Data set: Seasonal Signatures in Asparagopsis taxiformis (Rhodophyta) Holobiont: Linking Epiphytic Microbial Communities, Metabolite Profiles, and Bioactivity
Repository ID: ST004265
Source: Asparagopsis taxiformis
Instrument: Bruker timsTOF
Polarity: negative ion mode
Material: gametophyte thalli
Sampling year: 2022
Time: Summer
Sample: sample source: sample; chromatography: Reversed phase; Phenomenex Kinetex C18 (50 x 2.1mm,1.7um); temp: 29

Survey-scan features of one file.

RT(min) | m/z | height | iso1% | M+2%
7.24 | 569.3045 | 2.1e3 | - | -
7.26 | 365.2371 | 2.7e3 | - | -
7.26 | 222.9154 | 1.8e3 | - | -
7.28 | 319.2313 | 2.7e3 | - | -
7.28 | 591.3008 | 2.4e3 | - | -
7.28 | 385.2600 | 1.8e3 | - | -
7.28 | 244.9063 | 1.8e3 | - | -
7.28 | 350.8711 | 1.4e3 | - | -
7.30 | 217.0032 | 1.2e3 | - | -
7.31 | 178.9032 | 1.2e3 | - | -
7.33 | 440.8614 | 1.8e3 | - | -
7.33 | 497.2896 | 1.7e3 | - | -
7.33 | 435.2763 | 1.5e3 | - | -
7.33 | 352.8631 | 1.5e3 | - | -
7.35 | 353.2160 | 2.7e3 | - | -
7.35 | 310.8783 | 1.8e3 | - | -
7.35 | 286.8910 | 1.3e3 | - | -
7.35 | 287.2231 | 1.3e3 | - | -
7.37 | 100.9858 | 2.2e3 | - | -
7.39 | 469.2829 | 1.9e3 | - | -
7.41 | 628.2249 | 2.4e3 | - | -
7.41 | 291.1646 | 1.7e3 | - | -
7.43 | 246.8985 | 1.8e3 | - | -
7.43 | 379.1926 | 1.8e3 | - | -
7.45 | 285.2442 | 1.9e3 | - | -
7.47 | 609.4014 | 1.8e3 | - | -
7.51 | 803.3048 | 2.8e3 | - | -
7.51 | 757.3611 | 2.3e3 | - | -
7.51 | 449.3282 | 1.6e3 | - | -
7.53 | 711.3359 | 2.2e3 | - | -
7.57 | 523.3052 | 1.5e3 | - | -
7.57 | 367.2319 | 1.4e3 | - | -
7.59 | 437.2911 | 2.2e3 | - | -
7.61 | 144.9757 | 1.5e3 | - | -
7.64 | 381.2323 | 2.6e3 | - | -
7.64 | 313.2396 | 1.9e3 | - | -
7.66 | 679.3905 | 1.9e3 | - | -
7.68 | 511.3046 | 1.9e3 | - | -
7.70 | 251.2017 | 1.4e3 | - | -
7.71 | 554.3468 | 2.7e3 | - | -
